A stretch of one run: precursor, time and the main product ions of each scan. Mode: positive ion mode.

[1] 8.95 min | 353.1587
115.1159, 30 | 209.1207, 17 | 234.1329, 12 | 335.2455, 21 | 337.2357, 26 | 351.2110, 100

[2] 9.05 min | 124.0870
123.0916, 20 | 123.1972, 10 | 123.7704, 8 | 124.0861, 100 | 124.1118, 9 | 124.5382, 3

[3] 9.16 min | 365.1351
196.8707, 18 | 209.0030, 4 | 277.2039, 14 | 347.1903, 10 | 349.2047, 10 | 350.2062, 10 | 350.2361, 18 | 363.1779, 15
365.1353, 100

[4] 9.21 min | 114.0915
83.0620, 28 | 86.0615, 32 | 114.0897, 100

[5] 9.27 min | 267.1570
95.0898, 6 | 169.0457, 20 | 173.0697, 15 | 183.1038, 13 | 193.0829, 13 | 209.1177, 17 | 249.1469, 14 | 249.1552, 18
250.1299, 13 | 267.1539, 100

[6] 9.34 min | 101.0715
100.5092, 19 | 101.0706, 100 | 101.0910, 15

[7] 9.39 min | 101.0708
89.0655, 12 | 89.1069, 12 | 93.0003, 16 | 101.0726, 100

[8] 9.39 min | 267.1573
82.9442, 11 | 85.0688, 28 | 97.0947, 24 | 121.0689, 20 | 177.0988, 31 | 207.2157, 20 | 213.1109, 29 | 225.1552, 17
265.1490, 21 | 267.1534, 100

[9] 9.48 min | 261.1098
90.9757, 14 | 99.0432, 7 | 101.0590, 5 | 128.9546, 14 | 151.1129, 10 | 182.1190, 14 | 189.9989, 9 | 196.9737, 19
219.1152, 16 | 227.1588, 11 | 252.8270, 3 | 254.9054, 14 | 257.8741, 16 | 261.1070, 100

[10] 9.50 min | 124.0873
123.0886, 24 | 123.9609, 3 | 124.0141, 7 | 124.0385, 7 | 124.0867, 100 | 124.1129, 15

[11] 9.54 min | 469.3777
133.0872, 19 | 173.1541, 26 | 203.0514, 14 | 212.2454, 27 | 216.9832, 5 | 220.8787, 20 | 274.1812, 19 | 287.1738, 13
296.1164, 27 | 335.1836, 16 | 337.1078, 17 | 341.3111, 14 | 344.7672, 23 | 365.1268, 25 | 397.3466, 11 | 446.7895, 26
452.3632, 27 | 465.4987, 16 | 467.2060, 19 | 467.5289, 12 | 467.5591, 14 | 469.3781, 100

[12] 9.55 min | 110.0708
99.5132, 37 | 110.0728, 100

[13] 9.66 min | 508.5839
97.1006, 22 | 163.0005, 18 | 170.9803, 10 | 190.8976, 18 | 229.0507, 18 | 254.2318, 16 | 267.1601, 32 | 282.2830, 21
289.1363, 14 | 299.2982, 16 | 310.3230, 21 | 318.7606, 18 | 318.8281, 11 | 360.1588, 14 | 374.7368, 8 | 447.3917, 16
451.2754, 14 | 469.3737, 17 | 470.3709, 12 | 492.4617, 12 | 505.4821, 13 | 506.3198, 10 | 508.5834, 100

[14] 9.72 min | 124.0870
123.0894, 27 | 123.9631, 7 | 124.0880, 100 | 124.4203, 6

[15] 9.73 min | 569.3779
95.0103, 30 | 115.1180, 19 | 127.9120, 15 | 158.9554, 23 | 243.9296, 28 | 251.1295, 21 | 263.1326, 28 | 283.1502, 15
327.2213, 30 | 337.1078, 21 | 366.1435, 9 | 387.2296, 20 | 457.2644, 26 | 550.5464, 32 | 562.6492, 13 | 566.5626, 13
569.3817, 100

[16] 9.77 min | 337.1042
90.0644, 5 | 101.0610, 6 | 122.1054, 4 | 133.0712, 6 | 221.0800, 4 | 245.0912, 5 | 267.1573, 7 | 281.1298, 4
290.1463, 1 | 291.1581, 4 | 312.0021, 3 | 319.1660, 4 | 321.1365, 2 | 333.8105, 2 | 335.1491, 5 | 335.1867, 5
337.1052, 100

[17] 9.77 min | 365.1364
243.1030, 18 | 251.1169, 21 | 263.7758, 15 | 294.9456, 12 | 297.1385, 33 | 319.1838, 14 | 355.6604, 14 | 363.1755, 12
365.1362, 100

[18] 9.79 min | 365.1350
80.9432, 18 | 117.0900, 16 | 142.0722, 4 | 293.1391, 11 | 303.2249, 14 | 349.2895, 17 | 360.2987, 14 | 363.1753, 25
363.3101, 20 | 365.1348, 100

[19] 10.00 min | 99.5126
79.0208, 46 | 88.0085, 49 | 88.0257, 46 | 89.0016, 44 | 89.0249, 63 | 91.0081, 82 | 97.0104, 100 | 97.0283, 90
97.9522, 29 | 98.0067, 63

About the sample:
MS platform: maXis
Study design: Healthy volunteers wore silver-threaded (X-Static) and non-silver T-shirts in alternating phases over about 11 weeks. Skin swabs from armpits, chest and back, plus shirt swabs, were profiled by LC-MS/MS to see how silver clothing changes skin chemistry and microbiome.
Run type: blank
Method: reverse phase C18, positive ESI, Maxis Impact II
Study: Lululemon clothes study
